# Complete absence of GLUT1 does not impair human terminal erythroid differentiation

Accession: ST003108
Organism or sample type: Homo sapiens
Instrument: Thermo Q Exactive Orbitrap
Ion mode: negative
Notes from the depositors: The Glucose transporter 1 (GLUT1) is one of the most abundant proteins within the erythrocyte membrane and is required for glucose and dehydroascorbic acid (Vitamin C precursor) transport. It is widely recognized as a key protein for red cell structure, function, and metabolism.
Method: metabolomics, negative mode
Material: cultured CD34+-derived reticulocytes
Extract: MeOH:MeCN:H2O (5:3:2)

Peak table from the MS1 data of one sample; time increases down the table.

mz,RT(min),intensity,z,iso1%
607.2169,3.29,1.5e4,-,-
571.2396,3.29,1.2e4,-,-
609.2143,3.29,1.1e4,-,-
737.4957,3.29,1.1e4,-,-
169.0147,3.29,7.4e3,-,-
112.0137,3.30,6.0e3,-,-
101.0592,3.30,1.1e4,-,-
564.3305,3.30,8.6e3,-,-
145.0856,3.30,8.4e3,-,-
311.2953,3.30,7.4e3,-,-
295.2640,3.32,2.5e4,-,-
736.4919,3.32,2.4e4,-,-
136.8972,3.32,2.2e4,-,-
125.8987,3.32,1.2e4,-,-
135.9437,3.32,1.1e4,-,-
143.0337,3.32,8.3e3,-,-
138.8945,3.32,7.0e3,-,-
536.3804,3.32,6.7e4,1,36
133.9903,3.32,1.7e4,-,-
160.9102,3.32,1.5e4,-,-
475.3903,3.32,1.5e4,-,-
690.5804,3.32,1.4e4,-,-
597.4846,3.32,1.4e4,-,-
696.4549,3.32,1.3e4,2,91
99.0072,3.32,1.1e4,-,-
122.0314,3.32,1.0e4,-,-
535.3513,3.32,8.5e3,-,-
141.9224,3.32,8.4e3,-,-
132.9220,3.32,7.9e3,-,-
202.9695,3.32,7.8e3,-,-
152.0340,3.32,7.5e3,-,-
161.0443,3.32,7.5e3,-,-
594.5098,3.32,7.1e3,-,-
168.0291,3.32,6.5e3,-,-
570.4654,3.33,3.9e4,1,54
672.4526,3.33,1.6e4,-,-
126.9345,3.33,1.5e4,-,-
866.4639,3.33,1.4e4,-,-
554.3013,3.33,1.1e4,-,-
595.3728,3.33,1.1e4,-,-
700.9832,3.33,1.0e4,-,-
619.4836,3.33,9.6e3,-,-
745.5510,3.33,9.5e3,-,-
487.4188,3.33,8.8e3,-,-
173.0628,3.33,8.5e3,-,-
720.1500,3.33,8.3e3,-,-
778.5648,3.34,1.2e4,-,-
340.2031,3.34,2.2e4,-,-
125.8982,3.34,1.7e4,-,-
818.5323,3.34,6.9e3,-,-
369.3007,3.35,2.3e4,-,-
580.4940,3.35,1.2e4,-,-
103.0385,3.35,9.9e3,-,-
581.3571,3.35,9.3e3,-,-
190.0136,3.35,7.5e3,-,-
420.1529,3.35,7.4e3,-,-
161.9344,3.35,6.9e3,-,-
695.4656,3.35,6.4e3,-,-
547.2502,3.36,4.1e4,1,34
725.4920,3.36,2.1e4,-,-
511.2735,3.36,1.9e4,-,-
96.0075,3.36,9.8e3,-,-
844.6066,3.36,8.4e3,-,-
819.4963,3.36,9.0e3,-,-
116.8926,3.36,7.1e3,-,-
597.3679,3.37,1.1e4,-,-
179.9879,3.37,7.8e3,-,-
113.0229,3.37,7.8e3,-,-
468.2887,3.38,7.5e3,-,-
259.1185,3.38,7.2e3,-,-
367.2151,3.38,1.0e4,-,-
677.4498,3.38,9.2e3,-,-
843.5492,3.38,9.1e3,-,-
243.1234,3.38,8.8e3,-,-
68.0125,3.38,6.9e3,-,-
702.5411,3.38,6.5e3,-,-
408.2679,3.38,6.0e3,-,-
142.9235,3.39,9.6e3,-,-
167.0190,3.39,7.8e3,-,-
130.9427,3.40,1.0e4,-,-
687.5485,3.40,1.0e4,-,-
253.0929,3.40,1.0e4,-,-
331.2839,3.41,9.6e3,-,-
369.2677,3.41,7.6e3,-,-
199.0061,3.42,1.4e4,-,-
139.9976,3.42,7.9e3,-,-
814.5464,3.42,7.3e3,-,-
819.5496,3.42,1.2e4,-,-
146.9646,3.43,1.4e4,-,-
403.2884,3.43,9.6e3,-,-
275.1681,3.43,9.1e3,-,-
680.4773,3.43,8.8e3,-,-
166.0430,3.43,8.7e3,-,-
720.1497,3.43,8.7e3,-,-
744.5485,3.43,8.3e3,-,-
111.0073,3.43,8.1e3,-,-
287.1136,3.43,7.3e3,-,-
138.8945,3.44,1.0e4,-,-
366.1654,3.44,1.0e4,-,-
229.1441,3.44,8.5e3,-,-
423.0738,3.44,8.4e3,-,-
102.9552,3.44,8.2e3,-,-
227.0920,3.44,7.9e3,-,-
217.1074,3.44,7.9e3,-,-
130.0495,3.44,7.8e3,-,-
401.1406,3.44,7.7e3,-,-
170.0447,3.44,7.7e3,-,-
367.3577,3.44,7.6e3,-,-
177.0578,3.44,6.6e3,-,-
477.3584,3.44,1.6e4,-,-
722.4728,3.44,1.4e4,-,-
353.3423,3.44,1.2e4,-,-
166.0134,3.44,1.0e4,-,-
796.5471,3.44,1.0e4,-,-
682.5480,3.44,9.6e3,-,-
122.0314,3.44,9.2e3,-,-
80.9635,3.44,8.5e3,-,-
228.2044,3.44,8.3e3,-,-
299.1493,3.44,7.7e3,-,-
155.1065,3.44,7.7e3,-,-
135.9696,3.45,6.9e4,-,-
297.1527,3.45,6.9e4,-,-
180.0325,3.45,4.0e4,-,-
136.8972,3.45,3.0e4,-,-
168.9882,3.45,2.4e4,-,-
309.1741,3.45,2.3e4,-,-
68.9941,3.45,2.0e4,-,-
706.5721,3.45,1.7e4,-,-
497.0926,3.45,1.6e4,1,51
149.9932,3.45,1.2e4,-,-
139.0135,3.45,1.2e4,-,-
173.1172,3.45,1.2e4,-,-
236.0957,3.45,1.1e4,-,-
514.3593,3.45,1.1e4,-,-
214.8586,3.45,1.1e4,-,-
115.0022,3.45,1.0e4,-,-
141.9224,3.45,9.8e3,-,-
363.1851,3.45,8.8e3,-,-
159.0287,3.45,8.5e3,-,-
368.2648,3.46,6.4e4,-,-
535.3501,3.46,1.3e4,-,-
827.5627,3.46,1.2e4,-,-
515.2813,3.46,1.2e4,-,-
696.9568,3.46,1.2e4,-,-
753.5545,3.46,1.2e4,-,-
279.1632,3.46,1.1e4,-,-
793.5612,3.46,1.1e4,-,-
126.0183,3.46,7.9e3,-,-
513.3633,3.46,2.2e4,-,-
202.9695,3.46,1.0e4,-,-
596.3472,3.46,1.0e4,-,-
227.1284,3.46,8.9e3,-,-
112.0388,3.46,7.3e3,-,-
589.4685,3.47,4.0e4,1,40
523.3488,3.47,2.3e4,-,-
795.5503,3.47,1.3e4,-,-
271.2276,3.47,1.2e4,-,-
231.0869,3.47,1.2e4,-,-
99.0071,3.47,1.1e4,-,-
213.0762,3.47,9.1e3,-,-
161.0443,3.47,9.0e3,-,-
840.5315,3.47,8.9e3,-,-
645.1300,3.47,8.7e3,-,-
757.6565,3.48,4.1e4,1,53
351.2514,3.48,4.0e4,-,-
329.2696,3.48,3.9e4,-,-
567.5351,3.48,3.1e4,-,-
319.2408,3.48,3.0e4,-,-
445.3718,3.48,3.0e4,1,34
383.1894,3.48,2.5e4,-,-
248.9728,3.48,2.3e4,-,-
122.9742,3.48,2.0e4,-,-
925.8441,3.48,1.6e4,-,-
367.2249,3.48,1.2e4,-,-
112.9977,3.48,8.9e3,-,-
914.7797,3.48,8.6e3,-,-
343.2197,3.48,7.8e3,-,-
341.2228,3.48,3.1e4,-,-
125.8988,3.48,2.5e4,-,-
158.9106,3.48,1.7e4,-,-
357.1965,3.48,9.1e3,-,-
79.9558,3.48,7.9e3,-,-
156.9953,3.49,8.4e3,-,-
118.0144,3.49,2.2e4,-,-
215.1282,3.49,9.1e3,-,-
756.5285,3.49,7.2e3,-,-
110.9742,3.50,2.3e4,-,-
119.9454,3.50,1.8e4,-,-
118.8981,3.50,1.2e4,-,-
161.9344,3.50,1.0e4,-,-
692.4707,3.50,8.8e3,-,-
103.0385,3.50,8.0e3,-,-
98.9703,3.50,7.1e3,-,-
144.1097,3.50,6.9e3,-,-
164.0341,3.50,6.7e3,-,-
287.9940,3.51,2.4e4,-,-
282.2518,3.51,9.9e3,-,-
166.0430,3.51,8.4e3,-,-
299.2587,3.51,6.5e3,-,-
309.2797,3.51,4.2e4,-,-
259.1183,3.51,9.4e3,-,-
136.9899,3.51,8.3e3,-,-
276.0535,3.51,7.1e3,-,-
155.0337,3.51,6.9e3,-,-
835.5330,3.52,1.2e4,-,-
643.5757,3.52,9.9e3,-,-
162.9125,3.52,9.7e3,-,-
88.0388,3.52,8.3e3,-,-
229.1439,3.52,7.4e3,-,-
68.0125,3.52,6.0e3,-,-
615.3605,3.53,9.0e3,-,-
597.3677,3.53,5.9e3,-,-
229.1076,3.53,1.0e4,-,-
96.0075,3.53,8.3e3,-,-
423.0737,3.53,7.8e3,-,-
287.1135,3.53,7.5e3,-,-
680.4780,3.54,9.1e3,-,-
311.2955,3.54,8.3e3,-,-
142.9235,3.54,7.9e3,-,-
115.0022,3.55,1.1e4,-,-
102.9552,3.55,8.5e3,-,-
844.6069,3.55,8.3e3,-,-
144.0652,3.55,8.1e3,-,-
96.9205,3.55,5.8e3,-,-
175.0421,3.55,8.5e3,-,-
102.0181,3.56,1.2e4,-,-
241.1077,3.56,1.0e4,-,-
125.8984,3.57,4.5e4,-,-
125.0592,3.57,9.6e3,-,-
341.1955,3.57,8.8e3,-,-
404.3277,3.57,8.7e3,-,-
168.0291,3.57,8.5e3,-,-
128.9315,3.57,8.3e3,-,-
116.8925,3.57,8.3e3,-,-
229.0661,3.57,8.1e3,-,-
139.9975,3.57,8.0e3,-,-
369.2581,3.57,7.1e3,-,-
840.5318,3.57,7.0e3,-,-
174.8860,3.57,6.8e3,-,-
677.2954,3.57,3.7e4,1,42
163.0420,3.57,9.9e3,-,-
198.0632,3.58,1.2e4,-,-
170.0447,3.58,8.7e3,-,-
136.8618,3.59,4.1e4,-,-
344.1732,3.59,1.9e4,-,-
257.9388,3.59,1.8e4,-,-
167.0190,3.59,9.6e3,-,-
401.1405,3.59,7.9e3,-,-
136.8974,3.60,2.0e4,-,-
255.0876,3.61,9.3e3,-,-
125.8988,3.61,3.4e4,-,-
557.4681,3.61,1.2e4,-,-
217.1074,3.61,1.0e4,-,-
593.4448,3.62,2.6e4,-,-
219.0871,3.62,1.3e4,-,-
195.0442,3.62,1.2e4,-,-
157.0494,3.63,2.4e4,-,-
282.2517,3.63,1.0e4,-,-
521.3938,3.63,5.8e4,-,-
755.5267,3.63,2.8e4,-,-
682.5480,3.63,1.3e4,-,-
227.1647,3.63,1.1e4,-,-
683.4477,3.63,1.0e4,-,-
961.6048,3.64,3.5e4,1,73
311.1171,3.64,2.4e4,-,-
822.6494,3.64,1.7e4,-,-
795.5490,3.64,1.7e4,-,-
600.5123,3.64,1.3e4,-,-
307.2020,3.64,1.0e4,-,-
551.1907,3.64,6.1e4,1,43
913.5833,3.64,4.7e4,1,58
561.2189,3.64,2.5e4,-,-
787.5096,3.64,1.5e4,-,-
301.1291,3.64,1.2e4,-,-
647.3053,3.64,1.2e4,-,-
409.3109,3.65,6.5e4,1,34
696.4544,3.65,3.9e4,-,-
721.1471,3.65,2.4e4,-,-
418.3434,3.65,2.4e4,-,-
369.3007,3.65,1.8e4,-,-
420.1529,3.65,1.6e4,-,-
371.1379,3.65,1.6e4,-,-
100.9660,3.66,3.7e4,-,-
144.1098,3.66,1.4e4,-,-
313.1136,3.66,1.1e4,-,-
227.0919,3.66,1.0e4,-,-
240.0764,3.66,3.1e4,-,-
734.5339,3.66,2.8e4,-,-
71.0122,3.66,2.7e4,-,-
706.4828,3.66,1.3e4,-,-
160.9420,3.66,1.2e4,-,-
419.1512,3.67,7.0e4,-,-
653.4589,3.67,6.6e4,1,45
425.1850,3.67,5.6e4,1,34
569.3282,3.67,4.7e4,-,-
299.0986,3.67,3.5e4,-,-
397.2542,3.67,3.1e4,-,-
167.0366,3.67,3.1e4,-,-
585.5280,3.67,3.0e4,-,-
353.1994,3.67,2.8e4,-,-
221.0664,3.67,2.8e4,-,-
590.3388,3.67,2.6e4,-,-
363.1850,3.67,2.4e4,-,-
168.9982,3.67,2.4e4,-,-
275.1682,3.67,2.1e4,-,-
101.0592,3.67,2.0e4,-,-
250.1445,3.67,2.0e4,-,-
729.6253,3.67,1.9e4,-,-
347.0936,3.67,1.9e4,-,-
441.2626,3.67,1.8e4,-,-
611.3286,3.67,1.6e4,-,-
571.1112,3.67,1.3e4,-,-
295.0855,3.67,1.2e4,-,-
816.5321,3.67,5.6e4,1,49
407.2652,3.67,5.4e4,1,30
788.5199,3.67,5.1e4,-,-
793.5307,3.67,5.1e4,-,-
253.2170,3.67,5.0e4,-,-
794.5433,3.67,4.5e4,-,-
580.3593,3.67,4.5e4,-,-
342.1765,3.67,4.2e4,-,-
680.5755,3.67,3.9e4,1,57
269.2484,3.67,3.5e4,-,-
786.5033,3.67,3.4e4,-,-
719.1494,3.67,3.0e4,1,65
403.2882,3.67,2.0e4,-,-
166.0431,3.67,2.0e4,-,-
253.0929,3.67,2.0e4,-,-
97.0643,3.67,1.7e4,-,-
757.5249,3.67,1.7e4,-,-
248.0797,3.67,1.7e4,-,-
425.3637,3.67,1.6e4,-,-
169.0147,3.67,1.6e4,-,-
678.4530,3.67,1.5e4,-,-
515.2813,3.67,1.2e4,-,-
467.2863,3.68,7.2e4,1,26
237.0979,3.68,6.6e4,-,-
785.6698,3.68,4.4e4,-,-
114.0181,3.68,4.3e4,-,-
171.0472,3.68,4.2e4,-,-
421.1478,3.68,3.2e4,-,-
110.8975,3.68,3.0e4,-,-
95.0235,3.68,2.7e4,-,-
213.1853,3.68,2.5e4,-,-
672.9558,3.68,2.5e4,-,-
571.3257,3.68,2.5e4,-,-
487.2676,3.68,2.4e4,-,-
821.6471,3.68,2.3e4,-,-
279.2327,3.68,2.1e4,-,-
156.0654,3.68,2.1e4,-,-
137.9852,3.68,1.9e4,-,-
177.0578,3.68,1.8e4,-,-
100.9244,3.68,1.6e4,-,-
127.0386,3.68,1.5e4,-,-
131.0155,3.68,1.4e4,-,-
243.1597,3.68,1.3e4,-,-
215.0507,3.69,5.3e4,-,-
513.3574,3.69,3.1e4,-,-
221.0812,3.69,2.3e4,-,-
185.1537,3.69,2.3e4,-,-
213.1489,3.69,2.1e4,-,-
207.1051,3.69,1.9e4,-,-
718.9883,3.69,1.6e4,-,-
285.0830,3.69,5.2e4,-,-
108.9004,3.69,4.2e4,-,-
169.0859,3.69,2.4e4,-,-
297.2433,3.69,2.3e4,-,-
200.9854,3.69,2.2e4,-,-
175.0785,3.69,2.1e4,-,-
331.2838,3.69,1.9e4,-,-
395.3891,3.69,1.6e4,-,-
315.1448,3.69,1.3e4,-,-
118.9312,3.70,7.2e4,-,-
722.4728,3.70,2.8e4,-,-
570.3304,3.70,2.2e4,-,-
772.5289,3.70,1.9e4,-,-
597.3677,3.70,1.8e4,-,-
191.1068,3.70,1.7e4,-,-
723.4781,3.70,7.0e4,2,99
411.1695,3.70,5.1e4,-,-
241.2169,3.70,4.9e4,-,-
352.2050,3.70,4.0e4,-,-
241.0561,3.70,3.7e4,-,-
288.0723,3.70,3.5e4,-,-
789.5236,3.70,3.1e4,-,-
736.4922,3.70,2.9e4,-,-
819.4961,3.70,2.5e4,-,-
822.5750,3.70,2.5e4,-,-
819.5482,3.70,2.5e4,-,-
470.2607,3.70,2.2e4,-,-
113.0593,3.70,2.1e4,-,-
840.5314,3.70,2.0e4,-,-
343.2671,3.70,1.8e4,-,-
677.4494,3.70,1.8e4,-,-
227.0920,3.70,1.5e4,-,-
277.0509,3.71,6.4e4,-,-
705.5714,3.71,5.5e4,-,-
138.0183,3.71,5.4e4,-,-
792.5607,3.71,5.3e4,-,-
143.0700,3.71,5.2e4,-,-
